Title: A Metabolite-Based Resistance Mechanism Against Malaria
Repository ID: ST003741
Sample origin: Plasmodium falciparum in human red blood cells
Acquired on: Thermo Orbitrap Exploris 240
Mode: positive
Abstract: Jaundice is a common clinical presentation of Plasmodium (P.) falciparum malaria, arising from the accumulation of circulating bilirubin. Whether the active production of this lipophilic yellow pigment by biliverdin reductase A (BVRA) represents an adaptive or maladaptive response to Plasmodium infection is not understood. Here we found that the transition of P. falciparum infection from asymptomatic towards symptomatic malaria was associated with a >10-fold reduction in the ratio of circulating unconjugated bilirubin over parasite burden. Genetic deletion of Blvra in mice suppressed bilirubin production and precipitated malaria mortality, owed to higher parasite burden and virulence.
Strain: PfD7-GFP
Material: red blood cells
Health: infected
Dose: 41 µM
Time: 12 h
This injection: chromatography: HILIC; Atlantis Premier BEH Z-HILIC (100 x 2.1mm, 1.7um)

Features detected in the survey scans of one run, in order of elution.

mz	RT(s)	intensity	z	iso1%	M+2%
466.1966	50	5.0e4	-	-	-
330.2269	50	5.0e4	-	-	-
300.1804	50	4.6e4	-	-	-
498.2228	50	4.3e4	-	-	-
184.0965	51	4.7e5	-	-	-
345.1439	51	4.3e5	1	25	-
226.1798	51	4.1e5	-	-	-
200.1642	51	3.2e5	-	-	-
152.0703	51	3.1e5	-	-	-
249.1693	51	2.6e5	-	-	-
194.0808	51	2.5e5	-	-	-
354.2844	51	2.5e5	-	-	-
331.2085	51	2.4e5	-	-	-
443.2321	51	2.3e5	1	29	-
272.1125	51	2.0e5	-	-	-
599.2490	51	1.8e5	1	40	-
347.1822	51	1.3e5	-	-	-
370.2793	51	1.3e5	-	-	-
438.2591	51	1.1e5	-	-	-
266.1958	51	9.6e4	-	-	-
268.2114	51	9.5e4	-	-	-
647.2336	51	6.6e4	-	-	-
426.2689	51	6.4e4	-	-	-
79.0415	51	5.5e4	-	-	-
115.0751	51	5.5e4	-	-	-
288.1800	51	5.3e4	-	-	-
287.1385	51	5.2e4	-	-	-
286.1645	51	4.6e4	-	-	-
382.2429	51	4.3e4	-	-	-
377.1701	52	4.8e5	1	22	-
299.1385	52	3.5e5	1	19	-
273.1668	52	3.3e5	-	-	-
318.1672	52	2.2e5	-	-	-
471.1754	52	2.0e5	-	-	-
356.2637	52	1.2e5	-	-	-
422.2279	52	1.2e5	-	-	-
335.1960	52	7.9e4	-	-	-
624.1698	52	7.1e4	-	-	-
540.2330	52	7.0e4	-	-	-
494.1913	52	6.8e4	-	-	-
496.2068	52	6.3e4	-	-	-
440.2383	52	6.2e4	-	-	-
379.1858	52	4.7e4	-	-	-
626.1661	52	4.5e4	-	-	-
196.0965	53	4.3e5	-	-	-
355.1259	53	3.4e5	-	-	-
378.2018	53	3.2e5	1	21	-
296.2426	53	3.1e5	-	-	-
242.1020	53	3.0e5	-	-	-
295.2110	53	2.6e5	-	-	-
186.1485	53	1.7e5	-	-	-
371.0998	53	1.6e5	-	-	-
212.1642	53	1.5e5	-	-	-
408.2489	53	1.3e5	-	-	-
230.1747	53	1.2e5	-	-	-
409.1598	53	9.4e4	-	-	-
312.2376	53	9.0e4	-	-	-
313.1179	53	7.3e4	-	-	-
325.2479	53	7.2e4	-	-	-
235.1536	53	6.1e4	-	-	-
155.1064	53	6.1e4	-	-	-
679.2597	53	4.3e4	-	-	-
424.3415	53	4.6e5	-	-	-
414.3572	53	4.3e5	-	-	-
393.1651	53	3.9e5	1	18	-
198.1485	53	3.4e5	-	-	-
619.1627	53	3.1e5	1	40	-
398.3259	53	2.4e5	-	-	-
654.1315	53	2.2e5	-	-	-
216.1590	53	2.0e5	-	-	-
228.1227	53	1.8e5	-	-	-
528.2331	53	1.8e5	-	-	-
423.2745	53	1.7e5	-	-	-
342.2117	53	1.7e5	-	-	-
647.2701	53	1.5e5	1	42	-
116.1068	53	1.3e5	-	-	-
467.3004	53	1.3e5	-	-	-
240.1226	53	1.2e5	-	-	-
631.2754	53	8.9e4	-	-	-
421.1599	53	8.8e4	-	-	-
228.1590	53	8.4e4	-	-	-
663.2649	53	8.3e4	-	-	-
511.3268	53	7.8e4	-	-	-
524.2019	53	5.9e4	-	-	-
558.2439	53	5.2e4	-	-	-
681.4814	53	4.9e4	-	-	-
599.3786	53	4.5e4	-	-	-
214.2526	54	4.9e5	1	20	-
652.4102	54	4.3e5	-	-	-
274.1282	54	3.8e5	-	-	-
326.2168	54	3.3e5	-	-	-
193.1432	54	2.9e5	-	-	-
372.3103	54	2.8e5	-	-	-
331.1283	54	2.6e5	-	-	-
254.1595	54	2.6e5	-	-	-
401.2613	54	2.2e5	-	-	-
395.1806	54	1.7e5	-	-	-
312.2013	54	1.7e5	-	-	-
379.2483	54	1.6e5	-	-	-
154.0860	54	1.5e5	-	-	-
228.2682	54	1.4e5	-	-	-
407.1806	54	8.8e4	-	-	-
649.2495	54	8.7e4	-	-	-
286.2737	54	7.9e4	-	-	-
405.1650	54	7.2e4	-	-	-
183.1489	54	6.7e4	-	-	-
223.1537	55	4.9e5	-	-	-
244.2631	55	4.7e5	-	-	-
253.1643	55	4.5e5	-	-	-
170.1173	55	4.5e5	-	-	-
391.1494	55	4.0e5	-	-	-
316.2113	55	3.9e5	-	-	-
198.1597	55	3.6e5	-	-	-
125.1071	55	3.4e5	-	-	-
188.1278	55	3.3e5	-	-	-
230.2475	55	3.1e5	-	-	-
214.1071	55	3.0e5	-	-	-
381.1651	55	3.0e5	-	-	-
182.1900	55	2.9e5	-	-	-
317.1491	55	2.7e5	-	-	-
328.2325	55	2.5e5	-	-	-
202.1799	55	2.5e5	-	-	-
349.1388	55	2.4e5	-	-	-
226.1646	55	2.3e5	-	-	-
267.1798	55	2.2e5	-	-	-
139.1228	55	2.2e5	-	-	-
228.2318	55	2.0e5	-	-	-
232.1181	55	1.9e5	-	-	-
379.1492	55	1.7e5	-	-	-
188.1642	55	1.7e5	-	-	-
244.1176	55	1.6e5	-	-	-
377.1338	55	1.6e5	-	-	-
544.2280	55	1.6e5	-	-	-
216.1954	55	1.5e5	-	-	-
190.0860	55	1.4e5	-	-	-
258.1697	55	1.3e5	-	-	-
222.1486	55	1.2e5	-	-	-
171.1853	55	1.2e5	-	-	-
562.3418	55	1.2e5	-	-	-
246.0968	55	1.1e5	-	-	-
184.1329	55	1.0e5	-	-	-
664.1602	55	9.5e4	-	-	-
274.2009	55	9.2e4	-	-	-
474.2902	55	8.6e4	-	-	-
286.2009	55	8.4e4	-	-	-
251.1388	55	8.2e4	-	-	-
518.3162	55	8.0e4	-	-	-
243.2063	55	7.9e4	-	-	-
614.1800	55	7.7e4	-	-	-
180.0653	55	7.5e4	-	-	-
407.1443	55	7.5e4	-	-	-
650.3949	55	7.5e4	-	-	-
628.3809	55	7.5e4	-	-	-
672.4080	55	6.6e4	-	-	-
606.3684	55	6.6e4	-	-	-
372.2586	55	6.2e4	-	-	-
190.9791	56	4.6e5	-	-	-
122.0962	56	2.6e5	-	-	-
192.9760	56	2.4e5	-	-	-
184.1442	56	2.3e5	-	-	-
181.9880	56	2.0e5	-	-	-
302.1958	56	1.5e5	-	-	-
144.9566	56	1.4e5	-	-	-
149.9525	56	1.3e5	-	-	-
542.2066	56	1.0e5	-	-	-
206.1384	56	9.4e4	-	-	-
208.1329	56	8.2e4	-	-	-
584.3559	56	6.2e4	-	-	-
151.0963	57	4.5e5	-	-	-
186.9807	57	2.7e5	-	-	-
102.1275	57	2.7e5	-	-	-
100.1119	57	2.0e5	-	-	-
167.0125	57	1.8e5	-	-	-
168.1228	57	1.5e5	-	-	-
182.9849	57	1.3e5	-	-	-
223.9881	57	9.1e4	-	-	-
118.1224	57	7.6e4	-	-	-
139.9877	57	7.5e4	-	-	-
225.1264	57	7.5e4	-	-	-
303.8833	57	6.4e4	-	-	-
143.9587	57	5.6e4	-	-	-
173.0782	58	3.4e5	-	-	-
118.0861	58	2.6e5	1	5	-
97.0758	58	2.0e5	1	9	-
189.0521	58	1.2e5	-	-	-
90.0911	58	1.0e5	-	-	-
299.0804	58	9.8e4	-	-	-
243.2791	58	9.8e4	-	-	-
128.0704	58	6.9e4	-	-	-
397.1534	58	5.7e4	-	-	-
226.0118	58	4.9e4	-	-	-
98.0711	59	6.0e4	-	-	-
73.0759	59	4.6e4	-	-	-
129.1021	59	4.6e4	-	-	-
131.1177	60	7.1e4	-	-	-
115.0864	60	5.1e4	-	-	-
104.1068	60	4.6e4	-	-	-
232.1541	62	1.3e5	1	18	-
69.0446	62	5.1e4	-	-	-
80.0493	63	3.9e5	1	5	-
